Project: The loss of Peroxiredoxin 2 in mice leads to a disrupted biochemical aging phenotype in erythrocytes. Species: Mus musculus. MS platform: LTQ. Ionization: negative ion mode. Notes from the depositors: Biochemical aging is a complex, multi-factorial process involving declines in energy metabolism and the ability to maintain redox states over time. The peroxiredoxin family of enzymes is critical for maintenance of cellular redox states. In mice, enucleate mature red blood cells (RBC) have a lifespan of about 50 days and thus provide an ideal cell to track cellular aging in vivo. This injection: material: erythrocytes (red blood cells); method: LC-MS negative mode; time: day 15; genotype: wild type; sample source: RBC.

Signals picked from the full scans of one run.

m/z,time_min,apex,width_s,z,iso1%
408.7,6.01,4.1e3,6,-,-
335.5,6.01,3.8e3,5,-,-
440.6,6.01,3.8e3,2,-,-
370.6,6.01,3.6e3,7,-,-
782.5,6.01,3.6e3,5,-,-
642.7,6.01,3.6e3,4,-,-
307.3,6.01,3.2e3,14,-,-
705.4,6.01,3.1e3,3,-,-
658.5,6.01,2.4e3,6,-,-
555.6,6.01,1.1e4,3,-,-
506.6,6.01,1.1e4,16,-,-
212.2,6.01,8.9e3,5,-,-
554.9,6.01,7.0e3,2,-,-
464.6,6.01,6.9e3,11,-,-
890.0,6.01,6.9e3,7,-,-
710.3,6.01,5.5e3,2,-,-
688.8,6.01,5.0e3,3,-,-
929.8,6.01,4.6e3,7,-,-
401.7,6.01,3.5e3,3,-,-
619.6,6.01,3.2e3,9,-,-
371.5,6.01,3.2e3,4,-,-
627.7,6.01,3.0e3,3,-,-
606.7,6.01,2.8e3,3,-,-
476.6,6.02,6.4e3,8,-,-
326.5,6.02,6.3e3,6,-,-
822.4,6.02,4.9e3,11,-,-
292.4,6.02,4.2e3,4,-,-
568.6,6.02,4.1e3,3,-,-
237.2,6.02,4.1e3,5,-,-
466.7,6.02,3.9e3,4,-,-
508.2,6.02,3.9e3,3,-,-
751.5,6.02,3.7e3,9,-,-
609.2,6.02,3.6e3,8,-,-
931.9,6.02,3.0e3,3,-,-
390.5,6.02,2.8e3,5,-,-
651.8,6.03,1.2e4,17,-,-
354.7,6.03,6.8e3,3,-,-
796.5,6.03,6.4e3,6,-,-
694.1,6.03,5.0e3,2,-,-
654.4,6.03,4.9e3,12,1,47
274.3,6.03,4.2e3,9,-,-
692.6,6.03,4.2e3,6,-,-
854.1,6.03,3.9e3,4,-,-
596.6,6.03,3.9e3,5,-,-
240.2,6.03,3.4e3,17,-,-
366.5,6.03,3.3e3,6,-,-
736.7,6.03,3.1e3,5,-,-
258.4,6.03,3.1e3,8,-,-
627.0,6.03,2.6e3,2,-,-
238.3,6.03,2.2e3,10,-,-
524.5,6.03,2.0e3,5,-,-
653.7,6.03,8.7e3,13,-,-
422.3,6.03,6.6e3,7,-,-
398.4,6.03,6.1e3,7,-,-
722.8,6.03,5.6e3,7,-,-
178.3,6.03,5.0e3,11,-,-
870.8,6.03,4.8e3,3,-,-
363.2,6.03,4.5e3,8,-,-
724.6,6.03,4.1e3,4,-,-
391.5,6.03,3.3e3,3,-,-
907.4,6.03,3.2e3,3,-,-
204.3,6.03,3.1e3,16,-,-
395.5,6.04,1.1e4,5,-,-
779.2,6.04,5.4e3,6,-,-
840.2,6.04,3.2e3,7,-,-
582.6,6.04,2.1e3,4,-,-
890.3,6.05,6.5e3,12,-,-
668.5,6.05,3.7e3,5,-,-
904.6,6.05,3.3e3,3,-,-
853.6,6.05,3.1e3,3,-,-
588.6,6.05,3.0e3,4,-,-
385.3,6.05,2.9e3,5,-,-
279.3,6.05,1.0e4,8,-,-
359.4,6.05,9.4e3,18,-,-
775.7,6.05,6.8e3,2,-,-
262.3,6.05,5.7e3,14,-,-
535.7,6.05,5.4e3,6,-,-
863.6,6.05,5.1e3,3,-,-
691.5,6.05,4.8e3,3,-,-
737.5,6.05,4.4e3,4,-,-
633.5,6.05,4.0e3,2,-,-
903.6,6.05,3.4e3,4,-,-
756.6,6.05,2.8e3,5,-,-
706.7,6.05,2.6e3,3,-,-
398.7,6.06,7.2e3,6,-,-
649.8,6.06,6.0e3,11,-,-
829.6,6.06,4.8e3,4,-,-
452.2,6.06,4.7e3,3,-,-
221.2,6.06,4.5e3,17,-,-
500.4,6.06,4.3e3,3,-,-
202.2,6.06,3.7e3,5,-,-
583.2,6.06,3.1e3,3,-,-
261.3,6.07,1.2e4,2,-,-
505.0,6.07,5.8e3,4,-,-
176.2,6.07,4.5e3,7,-,-
597.6,6.07,3.6e3,5,-,-
725.1,6.07,3.5e3,4,-,-
433.5,6.07,3.5e3,13,-,-
714.6,6.07,2.3e3,3,-,-
523.4,6.07,2.0e3,4,-,-
